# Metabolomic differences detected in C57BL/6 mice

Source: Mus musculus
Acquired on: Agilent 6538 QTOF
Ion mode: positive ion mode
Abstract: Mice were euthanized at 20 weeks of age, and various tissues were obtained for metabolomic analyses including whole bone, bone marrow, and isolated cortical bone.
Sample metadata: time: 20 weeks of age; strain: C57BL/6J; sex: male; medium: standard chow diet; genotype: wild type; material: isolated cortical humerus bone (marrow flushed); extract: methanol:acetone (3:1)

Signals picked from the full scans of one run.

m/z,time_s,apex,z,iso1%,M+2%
142.974,1159,2.6e3,-,-,-
181.981,1161,5.9e3,-,-,-
102.937,1161,3.9e3,-,-,-
193.923,1161,2.0e3,-,-,-
231.900,1161,1.6e3,-,-,-
267.261,1161,1.3e3,-,-,-
136.927,1162,6.2e3,-,-,-
217.103,1162,3.9e3,-,-,-
107.006,1162,2.9e3,-,-,-
114.955,1163,4.4e3,-,-,-
172.856,1163,2.5e3,-,-,-
117.931,1165,4.3e3,-,-,-
126.965,1165,1.9e3,-,-,-
285.276,1165,1.6e3,-,-,-
137.962,1166,3.3e3,-,-,-
158.976,1166,2.8e3,-,-,-
130.155,1167,1.3e3,-,-,-
245.095,1167,1.3e3,-,-,-
136.996,1170,6.0e3,-,-,-
145.925,1170,1.7e3,-,-,-
214.915,1172,3.1e3,-,-,-
111.943,1172,2.3e3,-,-,-
138.101,1172,2.3e3,-,-,-
204.889,1172,1.9e3,-,-,-
425.210,1172,1.7e3,-,-,-
126.957,1173,2.2e3,-,-,-
266.954,1173,1.4e3,-,-,-
158.972,1178,3.0e3,-,-,-
146.077,1178,1.5e3,-,-,-
305.154,1178,1.2e3,-,-,-
167.913,1180,1.4e3,-,-,-
125.984,1181,2.1e3,-,-,-
193.923,1181,1.9e3,-,-,-
210.906,1181,1.4e3,-,-,-
239.234,1182,1.3e3,-,-,-
100.928,1184,9.8e3,-,-,-
116.928,1185,3.4e3,-,-,-
168.951,1185,2.7e3,-,-,-
149.905,1185,1.9e3,-,-,-
134.940,1187,2.6e3,-,-,-
111.940,1187,2.6e3,-,-,-
125.091,1187,1.8e3,-,-,-
172.856,1189,1.5e3,-,-,-
114.088,1189,1.4e3,-,-,-
116.973,1191,3.4e3,-,-,-
172.861,1191,1.3e3,-,-,-
226.948,1192,2.1e3,-,-,-
231.905,1192,1.4e3,-,-,-
150.123,1192,1.3e3,-,-,-
1221.976,1193,2.1e3,-,-,-
135.001,1193,1.2e3,-,-,-
136.927,1195,6.0e3,-,-,-
110.945,1196,4.2e3,-,-,-
217.103,1196,3.7e3,-,-,-
293.202,1196,1.2e3,-,-,-
217.097,1199,4.3e3,-,-,-
102.053,1199,2.4e3,-,-,-
193.923,1200,2.3e3,-,-,-
137.958,1200,1.9e3,-,-,-
138.101,1200,1.9e3,-,-,-
204.889,1200,1.7e3,-,-,-
143.991,1200,1.3e3,-,-,-
128.069,1200,1.2e3,-,-,-
209.978,1202,1.2e3,-,-,-
173.076,1206,1.2e3,-,-,-
110.941,1207,4.6e3,-,-,-
285.271,1208,2.6e3,-,-,-
137.962,1210,2.5e3,-,-,-
198.909,1210,1.5e3,-,-,-
158.972,1212,2.8e3,-,-,-
149.901,1212,2.3e3,-,-,-
150.929,1212,1.8e3,-,-,-
153.000,1212,1.4e3,-,-,-
105.008,1212,1.2e3,-,-,-
136.996,1214,5.4e3,-,-,-
217.103,1214,3.8e3,-,-,-
116.928,1214,3.5e3,-,-,-
156.957,1214,1.6e3,-,-,-
108.077,1214,1.4e3,-,-,-
217.097,1215,3.7e3,-,-,-
125.984,1215,1.6e3,-,-,-
301.140,1215,1.4e3,-,-,-
220.932,1217,1.3e3,-,-,-
138.097,1218,2.2e3,-,-,-
193.991,1218,1.8e3,-,-,-
195.909,1219,3.6e3,-,-,-
244.910,1221,2.3e3,-,-,-
150.912,1222,1.5e3,-,-,-
116.928,1223,3.7e3,-,-,-
215.083,1226,1.4e3,-,-,-
111.940,1227,2.2e3,-,-,-
126.124,1227,2.1e3,-,-,-
114.088,1229,1.4e3,-,-,-
142.970,1233,2.9e3,-,-,-
152.901,1233,1.8e3,-,-,-
156.887,1233,1.4e3,-,-,-
243.936,1233,1.2e3,-,-,-
142.974,1234,3.1e3,-,-,-
220.932,1236,1.7e3,-,-,-
147.087,1237,1.8e3,-,-,-
134.940,1238,2.3e3,-,-,-
204.884,1238,1.4e3,-,-,-
191.938,1240,2.1e3,-,-,-
231.900,1240,1.6e3,-,-,-
112.046,1240,1.3e3,-,-,-
214.915,1241,3.5e3,-,-,-
126.965,1241,2.3e3,-,-,-
146.077,1241,1.6e3,-,-,-
190.927,1242,1.3e3,-,-,-
116.928,1245,3.0e3,-,-,-
220.932,1245,1.7e3,-,-,-
297.164,1245,1.5e3,-,-,-
381.291,1247,1.8e3,-,-,-
167.913,1248,1.4e3,-,-,-
158.972,1249,3.1e3,-,-,-
231.905,1251,1.3e3,-,-,-
127.071,1253,1.2e3,-,-,-
244.915,1255,2.4e3,-,-,-
137.962,1255,2.3e3,-,-,-
149.905,1256,1.7e3,-,-,-
305.239,1257,1.6e3,-,-,-
277.210,1257,1.5e3,-,-,-
114.955,1259,3.0e3,-,-,-
149.901,1259,1.6e3,-,-,-
130.922,1260,3.7e3,-,-,-
353.263,1260,3.1e3,-,-,-
168.951,1260,2.2e3,-,-,-
285.276,1260,2.1e3,-,-,-
102.053,1261,2.5e3,-,-,-
111.940,1261,1.8e3,-,-,-
285.271,1263,2.3e3,-,-,-
150.912,1263,1.9e3,-,-,-
133.008,1263,1.3e3,-,-,-
307.254,1264,1.3e3,-,-,-
257.242,1266,4.7e3,-,-,-
116.973,1266,2.7e3,-,-,-
245.095,1266,1.7e3,-,-,-
176.926,1267,5.6e3,-,-,-
126.965,1267,2.3e3,-,-,-
193.991,1267,2.2e3,-,-,-
191.952,1267,1.5e3,-,-,-
369.345,1267,1.3e3,-,-,-
136.927,1268,6.6e3,-,-,-
149.042,1270,2.3e3,-,-,-
114.951,1271,2.8e3,-,-,-
161.977,1271,1.9e3,-,-,-
143.995,1271,1.4e3,-,-,-
116.928,1272,2.6e3,-,-,-
120.078,1272,1.7e3,-,-,-
305.239,1272,1.4e3,-,-,-
156.957,1272,1.3e3,-,-,-
110.941,1274,3.0e3,-,-,-
153.000,1274,1.3e3,-,-,-
128.069,1274,1.3e3,-,-,-
425.210,1275,1.9e3,-,-,-
130.998,1276,3.5e3,-,-,-
205.905,1278,1.5e3,-,-,-
126.062,1278,1.4e3,-,-,-
267.261,1278,1.3e3,-,-,-
285.276,1279,3.1e3,-,-,-
136.057,1281,4.0e3,-,-,-
244.915,1281,1.2e3,-,-,-
217.103,1283,4.8e3,-,-,-
110.941,1285,1.8e3,-,-,-
247.124,1285,1.4e3,-,-,-
269.129,1286,1.6e3,-,-,-
441.294,1286,1.2e3,-,-,-
105.068,1287,1.5e3,-,-,-
413.261,1290,3.0e3,-,-,-
120.964,1290,1.5e3,-,-,-
217.097,1297,5.4e3,-,-,-
301.134,1297,1.4e3,-,-,-
100.953,1300,6.4e3,-,-,-
124.963,1301,4.2e3,-,-,-
111.940,1301,1.7e3,-,-,-
239.234,1302,1.3e3,-,-,-
102.951,1305,1.9e3,-,-,-
126.961,1308,2.0e3,-,-,-
110.056,1308,1.5e3,-,-,-
289.119,1312,1.3e3,-,-,-
285.271,1315,1.3e3,-,-,-
164.925,1316,6.6e3,-,-,-
256.255,1316,1.2e3,-,-,-
308.853,1317,3.0e3,-,-,-
305.154,1317,2.0e3,-,-,-
532.844,1317,1.2e3,-,-,-
706.718,1319,1.3e3,-,-,-
249.904,1319,1.2e3,-,-,-
393.833,1320,2.3e3,-,-,-
733.747,1320,1.8e3,-,-,-
818.721,1320,1.8e3,-,-,-
395.830,1320,1.6e3,-,-,-
116.102,1320,1.6e3,-,-,-
681.704,1320,1.3e3,-,-,-
310.855,1321,2.4e3,-,-,-
532.853,1321,2.1e3,-,-,-
565.788,1321,1.8e3,-,-,-
538.761,1321,1.5e3,-,-,-
334.879,1321,1.4e3,-,-,-
420.853,1323,3.6e3,-,-,-
